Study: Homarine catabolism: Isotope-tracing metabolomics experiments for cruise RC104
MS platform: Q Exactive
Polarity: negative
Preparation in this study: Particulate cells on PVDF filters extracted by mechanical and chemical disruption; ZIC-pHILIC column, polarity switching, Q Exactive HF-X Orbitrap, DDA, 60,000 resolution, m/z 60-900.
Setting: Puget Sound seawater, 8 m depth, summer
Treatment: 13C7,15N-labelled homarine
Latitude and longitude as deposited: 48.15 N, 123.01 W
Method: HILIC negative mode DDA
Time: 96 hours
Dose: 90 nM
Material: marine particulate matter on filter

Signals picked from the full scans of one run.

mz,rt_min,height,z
262.977,7.00,1.4e4,-
136.027,7.02,4.2e4,-
220.008,7.04,3.1e4,-
167.931,7.04,2.1e4,-
175.010,7.04,1.7e4,-
211.066,7.04,1.4e4,-
212.025,7.07,1.9e4,-
211.911,7.09,4.5e4,-
212.131,7.09,4.3e4,-
212.122,7.09,2.6e4,-
325.130,7.09,1.7e4,-
107.036,7.11,3.5e4,-
117.054,7.11,3.2e4,-
188.059,7.11,2.4e4,-
92.024,7.13,1.1e5,-
145.051,7.13,1.1e5,-
82.028,7.13,9.2e4,-
157.014,7.13,9.0e4,-
110.035,7.13,7.4e4,-
65.013,7.13,6.8e4,-
68.013,7.13,6.7e4,-
97.039,7.13,6.0e4,-
111.055,7.13,6.0e4,-
121.051,7.13,5.6e4,-
86.023,7.13,5.5e4,-
107.043,7.13,5.5e4,-
95.975,7.13,5.2e4,-
65.997,7.13,4.9e4,-
76.987,7.13,4.7e4,-
163.062,7.13,4.2e4,-
118.040,7.13,4.1e4,-
131.035,7.13,4.0e4,-
138.066,7.13,3.8e4,-
226.083,7.13,3.3e4,-
134.071,7.13,3.0e4,-
147.066,7.13,2.7e4,-
157.051,7.13,2.5e4,-
175.062,7.13,2.3e4,-
121.039,7.13,2.0e4,-
98.035,7.13,1.9e4,-
96.910,7.13,1.9e4,-
93.016,7.13,1.8e4,-
94.912,7.13,1.7e4,-
189.077,7.13,1.6e4,-
105.044,7.16,6.6e4,-
97.028,7.16,6.3e4,-
212.874,7.16,6.0e4,-
114.018,7.16,3.3e4,-
108.019,7.16,2.7e4,-
262.977,7.16,1.9e4,-
133.051,7.17,3.9e4,-
159.067,7.17,2.4e4,-
142.022,7.17,2.3e4,-
61.026,7.17,2.2e4,-
146.096,7.17,2.1e4,-
90.008,7.17,1.7e4,-
127.050,7.17,1.4e4,-
168.049,7.19,3.2e4,-
112.039,7.19,1.5e4,-
141.000,7.21,7.5e4,-
91.021,7.21,4.6e4,-
157.014,7.23,9.1e4,-
211.278,7.23,5.0e4,-
212.018,7.23,3.6e4,-
95.024,7.23,3.4e4,-
100.003,7.23,1.3e4,-
96.976,7.26,8.5e4,-
130.040,7.26,3.9e4,-
61.002,7.26,2.3e4,-
61.002,7.26,1.6e4,-
185.092,7.26,1.6e4,-
238.127,7.26,1.4e4,-
84.950,7.28,4.1e4,-
171.067,7.28,3.6e4,-
125.898,7.28,1.9e4,-
117.054,7.30,2.6e4,-
204.912,7.30,2.0e4,-
157.014,7.33,7.7e4,-
105.935,7.33,4.3e4,-
188.092,7.33,2.6e4,-
222.914,7.33,2.0e4,-
212.132,7.35,3.6e4,-
230.114,7.35,2.2e4,-
115.006,7.35,1.6e4,-
149.046,7.35,1.3e4,-
212.874,7.37,4.4e4,-
162.959,7.39,6.3e4,-
140.964,7.39,4.1e4,-
228.931,7.39,3.8e4,-
156.942,7.39,3.0e4,-
180.957,7.39,2.6e4,-
61.036,7.39,2.4e4,-
294.903,7.39,1.5e4,-
90.932,7.39,1.5e4,-
157.015,7.41,9.9e4,-
235.953,7.41,2.0e4,-
246.929,7.41,1.8e4,-
139.015,7.41,1.8e4,-
61.000,7.43,1.0e5,-
161.044,7.43,1.9e4,-
